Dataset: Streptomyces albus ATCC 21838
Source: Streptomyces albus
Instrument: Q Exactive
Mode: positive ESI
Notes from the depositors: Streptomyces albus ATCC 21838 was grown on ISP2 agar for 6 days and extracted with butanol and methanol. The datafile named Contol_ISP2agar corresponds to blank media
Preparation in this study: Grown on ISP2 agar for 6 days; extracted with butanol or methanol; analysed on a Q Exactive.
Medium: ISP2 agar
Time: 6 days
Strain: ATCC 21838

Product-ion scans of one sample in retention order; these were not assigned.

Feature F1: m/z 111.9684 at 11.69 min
89.0025[100]
98.0077[37]
111.9686[10]
88.0048[7]
88.9529[6]

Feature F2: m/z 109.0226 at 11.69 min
86.0069[100]
95.0121[6]
88.9529[3]

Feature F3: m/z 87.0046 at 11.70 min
87.0046[100]
85.0074[6]

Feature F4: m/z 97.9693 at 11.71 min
87.0046[100]
90.9482[11]
86.0069[9]
96.0097[6]

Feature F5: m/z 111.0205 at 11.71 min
88.0047[100]
97.0099[36]
87.0045[23]

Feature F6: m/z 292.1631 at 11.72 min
228.8739[100]
246.8842[57]
184.8845[21]
268.8685[19]
201.8868[17]
219.8972[9]
286.8807[9]
269.0564[9]
210.8628[7]
264.8959[6]

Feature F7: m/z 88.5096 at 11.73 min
86.0069[100]

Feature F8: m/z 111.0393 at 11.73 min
88.0047[100]
97.0099[34]
87.0046[19]

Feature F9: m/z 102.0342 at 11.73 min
88.0236[100]
90.0012[34]
99.0062[15]
91.0012[14]
100.0061[7]
83.9303[3]

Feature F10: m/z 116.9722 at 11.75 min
113.9639[100]
116.9725[49]
87.0045[29]
94.0122[24]
90.9483[7]
98.9619[6]
84.9604[4]
92.9483[4]

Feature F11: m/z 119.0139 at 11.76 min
85.0074[100]
91.0547[72]
113.9641[9]
94.0126[7]
85.9458[6]
83.9303[6]
97.0161[4]

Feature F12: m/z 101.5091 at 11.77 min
90.0012[100]
99.0064[30]
88.0236[20]
83.0497[16]
89.0025[11]
97.0079[8]
83.9304[7]
80.9960[5]
98.0076[4]

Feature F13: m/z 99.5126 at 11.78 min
88.0047[100]
97.0100[32]
87.0045[9]
84.9462[5]

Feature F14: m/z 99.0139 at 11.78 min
87.0045[100]
88.0047[16]
90.9482[8]
96.0097[6]
97.0099[5]

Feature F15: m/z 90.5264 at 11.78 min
88.0047[100]
87.0046[16]
84.9463[12]

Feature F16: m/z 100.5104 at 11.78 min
89.0025[100]
98.0077[40]
88.0049[4]
83.0498[3]
86.9417[3]

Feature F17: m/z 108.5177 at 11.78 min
86.0069[100]
85.0074[10]
95.0121[6]
88.0048[6]
88.9530[4]

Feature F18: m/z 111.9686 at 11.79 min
89.0024[100]
98.0076[38]
111.9686[19]
88.9528[11]
88.0047[9]

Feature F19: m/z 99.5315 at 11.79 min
88.0047[100]
97.0099[34]
87.0046[11]
84.9463[5]
90.9481[3]

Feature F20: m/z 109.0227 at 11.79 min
86.0069[100]
95.0121[5]
88.9526[3]

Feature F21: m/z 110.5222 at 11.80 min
87.0046[100]
88.0047[15]
97.0099[5]
96.0097[5]
90.9482[4]

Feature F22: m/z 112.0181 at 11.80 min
89.0024[100]
98.0077[42]
88.9529[27]
88.0047[7]
97.0100[4]

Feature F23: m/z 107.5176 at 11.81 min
85.0074[100]
91.0547[17]
87.0046[11]
94.0126[8]
89.9405[7]
81.0705[5]
105.0702[4]
90.9482[4]
80.0581[4]
97.0080[3]

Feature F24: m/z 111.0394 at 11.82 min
88.0047[100]
97.0099[36]
87.0045[16]

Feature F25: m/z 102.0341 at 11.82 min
88.0237[100]
90.0012[88]
97.0081[72]
91.0012[41]
99.0063[31]
100.0065[11]
83.9303[11]
80.9960[6]
81.9966[3]

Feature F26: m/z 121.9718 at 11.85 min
116.9664[100]
80.9456[95]
98.9560[23]

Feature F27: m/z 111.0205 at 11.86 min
88.0047[100]
97.0099[30]
87.0046[17]

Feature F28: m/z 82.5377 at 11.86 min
80.0348[100]

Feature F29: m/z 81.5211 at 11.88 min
81.0176[100]
81.0705[64]
80.0581[4]

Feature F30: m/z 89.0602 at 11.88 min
87.0045[100]

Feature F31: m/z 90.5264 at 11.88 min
88.0047[100]
87.0045[12]
84.9461[10]

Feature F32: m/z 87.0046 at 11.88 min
87.0046[100]
85.0074[3]

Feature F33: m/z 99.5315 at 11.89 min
88.0047[100]
97.0099[39]
87.0046[11]
80.9455[5]
84.9462[4]
81.0703[3]

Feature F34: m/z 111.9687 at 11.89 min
89.0024[100]
88.9529[55]
111.9686[40]
98.0077[29]
88.0048[5]

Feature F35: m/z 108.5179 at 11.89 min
86.0069[100]
85.0073[23]
88.0047[17]
81.0705[14]
95.0120[6]
88.9529[6]
97.0100[5]

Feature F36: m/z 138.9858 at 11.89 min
115.9704[100]
138.9859[75]
116.9721[51]
113.9639[23]
97.9597[12]
121.0285[10]
98.9618[7]
90.9482[5]
131.9742[4]
125.9649[3]

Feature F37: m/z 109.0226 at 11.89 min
86.0069[100]
88.0048[8]
81.0704[7]
95.0118[5]
81.0339[3]

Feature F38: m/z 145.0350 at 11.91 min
122.0194[100]
121.9663[91]
103.9559[13]
97.0079[5]
104.0090[5]
84.9603[3]

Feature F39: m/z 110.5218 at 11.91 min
87.0046[100]
88.0047[19]
97.0099[5]
96.0097[4]
90.9482[4]

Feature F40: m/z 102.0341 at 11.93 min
97.0080[100]
90.0012[68]
88.0236[53]
91.0012[30]
99.0065[20]
84.0530[6]
83.9306[4]

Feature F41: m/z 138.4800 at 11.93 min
115.9703[100]
114.9710[99]
116.9723[33]
96.9606[13]
113.9640[13]
97.9597[12]
125.9643[8]
84.9601[8]
102.9485[7]
121.0287[6]

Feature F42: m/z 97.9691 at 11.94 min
87.0045[100]
90.9481[14]
86.0069[9]
96.0097[4]

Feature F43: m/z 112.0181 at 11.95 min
89.0024[100]
88.9528[73]
98.0076[31]
88.0049[8]
106.9631[3]

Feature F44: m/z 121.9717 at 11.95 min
116.9664[100]
80.9456[92]
98.9560[24]

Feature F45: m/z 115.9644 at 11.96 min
115.9639[100]
92.9486[90]
93.0371[29]
90.9482[21]
113.9640[17]
98.9617[4]
97.9598[3]
98.0684[3]

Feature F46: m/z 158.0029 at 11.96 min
125.0026[100]
106.9922[83]
111.9686[28]
97.0080[25]
102.0916[13]
129.9790[5]
158.0029[5]
113.9637[4]
139.9632[4]
88.9527[4]

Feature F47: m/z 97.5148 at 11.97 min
86.0069[100]
90.9483[11]
88.9528[10]
95.0123[9]

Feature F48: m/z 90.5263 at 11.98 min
88.0047[100]
87.0046[13]
84.9462[8]

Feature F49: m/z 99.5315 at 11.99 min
88.0047[100]
97.0099[38]
80.9456[12]
87.0046[10]
81.0705[6]
90.9481[3]

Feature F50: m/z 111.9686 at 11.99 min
89.0024[100]
88.9529[92]
111.9686[51]
98.0077[29]
88.0048[7]
106.9634[6]
107.0011[6]

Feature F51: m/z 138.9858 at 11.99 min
115.9703[100]
138.9859[73]
116.9722[25]
97.9597[15]
121.0285[8]
113.9639[8]
98.9617[4]

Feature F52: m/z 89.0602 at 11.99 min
87.0045[100]

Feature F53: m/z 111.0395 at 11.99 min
88.0047[100]
97.0099[28]
87.0046[12]
93.0704[4]
